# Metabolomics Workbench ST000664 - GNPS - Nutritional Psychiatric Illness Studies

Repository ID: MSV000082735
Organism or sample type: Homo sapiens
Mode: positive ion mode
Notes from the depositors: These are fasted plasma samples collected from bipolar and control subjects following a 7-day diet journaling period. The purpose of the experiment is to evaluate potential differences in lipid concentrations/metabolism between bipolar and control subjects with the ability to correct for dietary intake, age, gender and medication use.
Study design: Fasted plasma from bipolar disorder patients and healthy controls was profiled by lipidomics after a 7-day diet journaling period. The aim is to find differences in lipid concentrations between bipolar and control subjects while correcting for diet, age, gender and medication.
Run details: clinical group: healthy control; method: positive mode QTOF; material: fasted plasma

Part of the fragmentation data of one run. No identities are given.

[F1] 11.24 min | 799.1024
ions = [(217.018,54),(393.028,3),(411.045,100),(587.061,4),(605.072,24),(799.097,13)]

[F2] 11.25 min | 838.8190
ions = [(537.520,19),(551.501,12),(565.550,100),(579.530,9),(593.582,6),(761.498,3),(821.795,10),(838.816,40)]

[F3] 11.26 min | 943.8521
ions = [(59.064,3),(576.506,2),(601.514,3),(602.509,2),(604.531,2),(643.599,12),(644.603,25),(645.615,8),(646.622,17),(669.606,2),(670.613,5),(672.634,4),(926.858,13),(943.856,100)]

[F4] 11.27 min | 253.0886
ions = [(59.064,44),(88.938,3),(114.953,2),(116.969,70),(134.979,6),(152.989,2),(195.037,100),(253.091,12)]

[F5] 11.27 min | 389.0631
ions = [(116.968,28),(134.979,5),(195.037,100),(371.055,18),(389.062,6)]

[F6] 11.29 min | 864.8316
ions = [(563.536,22),(565.552,73),(577.517,20),(579.527,4),(591.568,100),(593.579,7),(605.548,5),(619.602,5),(806.557,2),(847.808,15),(864.828,83)]

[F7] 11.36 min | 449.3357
ions = [(59.064,100),(195.036,36),(196.039,8),(197.037,16),(217.015,4),(239.001,4),(255.002,9),(292.982,5),(330.929,5),(449.334,96)]

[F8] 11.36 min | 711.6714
ions = [(59.063,39),(369.358,3),(370.359,3),(711.678,100)]

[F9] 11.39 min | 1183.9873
ions = [(429.373,99),(430.379,3),(445.366,33),(503.416,2),(1183.994,100)]

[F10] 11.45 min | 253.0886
ions = [(59.063,46),(88.938,3),(114.953,3),(116.969,70),(134.979,6),(152.989,3),(195.037,100),(253.090,12)]

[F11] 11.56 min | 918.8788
ions = [(59.063,2),(369.353,2),(575.500,9),(577.520,3),(603.536,3),(617.575,2),(617.597,3),(619.602,37),(621.616,31),(645.617,60),(647.635,13),(673.647,4),(901.855,10),(918.870,100)]

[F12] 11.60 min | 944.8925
ions = [(369.347,3),(575.499,5),(577.509,2),(601.514,7),(603.531,2),(623.575,2),(643.595,2),(645.616,48),(647.629,50),(671.627,31),(673.647,7),(927.871,13),(944.886,100)]

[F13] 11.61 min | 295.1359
ions = [(116.968,53),(134.979,6),(195.036,99),(237.084,100),(295.138,4)]

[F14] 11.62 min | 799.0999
ions = [(217.018,64),(393.036,4),(411.047,100),(587.068,5),(605.074,36),(799.100,19)]

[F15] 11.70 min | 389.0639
ions = [(116.968,28),(134.979,4),(195.036,100),(371.054,20),(389.064,7)]

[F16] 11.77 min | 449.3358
ions = [(59.063,100),(116.967,2),(195.036,9),(196.041,6),(197.039,5),(239.001,3),(253.086,2),(254.091,3),(254.971,2),(255.094,3),(272.973,2),(388.993,4),(432.310,3),(449.337,98)]

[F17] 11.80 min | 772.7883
ions = [(97.102,3),(111.117,4),(184.074,5),(279.232,5),(298.278,4),(461.428,3),(475.521,46),(492.550,9),(503.475,3),(531.506,3),(571.616,6),(643.640,7),(755.758,100),(772.786,100)]

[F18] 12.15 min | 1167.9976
ions = [(429.371,100),(430.379,2),(445.365,37),(503.420,4),(1167.993,76)]

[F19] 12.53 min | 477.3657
ions = [(59.063,68),(195.036,26),(217.017,17),(223.025,5),(269.034,7),(283.050,4),(283.224,9),(314.983,8),(416.997,9),(417.050,33),(417.154,4),(419.264,8),(460.285,20),(477.367,100)]

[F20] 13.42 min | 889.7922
ions = [(59.063,5),(782.569,1),(804.552,7),(807.620,1),(889.793,100)]

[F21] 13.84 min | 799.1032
ions = [(217.018,60),(393.037,3),(411.046,100),(587.060,5),(605.073,33),(799.104,21)]

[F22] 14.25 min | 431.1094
ions = [(116.968,16),(134.978,3),(195.036,73),(237.083,100),(431.115,10)]

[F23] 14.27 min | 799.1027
ions = [(217.018,58),(393.038,3),(411.047,100),(587.062,6),(605.076,30),(799.096,17)]

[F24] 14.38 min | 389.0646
ions = [(116.968,29),(134.979,4),(152.989,2),(195.036,100),(371.054,20),(389.066,7)]

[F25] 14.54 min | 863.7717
ions = [(59.063,6),(217.013,1),(564.496,2),(564.518,1),(578.519,1),(590.531,2),(592.540,3),(781.543,4),(863.777,100)]

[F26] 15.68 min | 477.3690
ions = [(59.063,48),(195.034,13),(217.018,8),(223.027,7),(263.012,5),(269.030,5),(314.986,7),(356.961,14),(372.935,5),(372.977,10),(416.983,17),(417.047,18),(460.278,12),(477.368,100)]

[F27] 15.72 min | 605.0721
ions = [(217.018,100),(411.046,85),(605.073,11)]

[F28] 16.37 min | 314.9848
ions = [(59.064,7),(98.977,7),(116.965,8),(149.026,4),(149.061,10),(150.021,3),(168.986,5),(227.023,5),(232.994,11),(254.977,9),(255.002,20),(256.965,21),(284.966,4),(314.989,100)]

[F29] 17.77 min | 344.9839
ions = [(59.063,2),(104.993,26),(180.978,5),(181.015,8),(199.025,3),(225.008,2),(262.981,100),(263.018,4),(328.082,7),(344.984,85)]

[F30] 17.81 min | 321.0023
ions = [(98.976,5),(157.028,2),(200.972,11),(217.018,3),(239.000,100),(260.959,6),(260.987,3),(261.028,3),(262.984,6),(278.962,3),(321.004,38)]

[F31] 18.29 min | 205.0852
ions = [(82.998,16),(84.996,100),(102.968,70),(103.006,24),(112.999,6),(121.011,39),(125.019,53),(145.018,36),(145.053,90),(149.058,14),(163.064,38),(175.122,24)]

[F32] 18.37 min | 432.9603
ions = [(214.956,10),(216.954,9),(256.964,96),(274.976,8),(310.889,11),(312.926,7),(313.000,7),(330.881,8),(330.928,8),(350.952,10),(372.939,7),(374.943,17),(414.956,100),(432.966,11)]

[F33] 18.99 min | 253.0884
ions = [(59.062,46),(88.938,3),(114.953,2),(116.968,68),(134.979,6),(152.989,2),(195.036,100),(253.089,11)]

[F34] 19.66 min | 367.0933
ions = [(59.063,91),(195.039,2),(263.019,3),(309.040,100),(340.081,11),(367.093,77)]
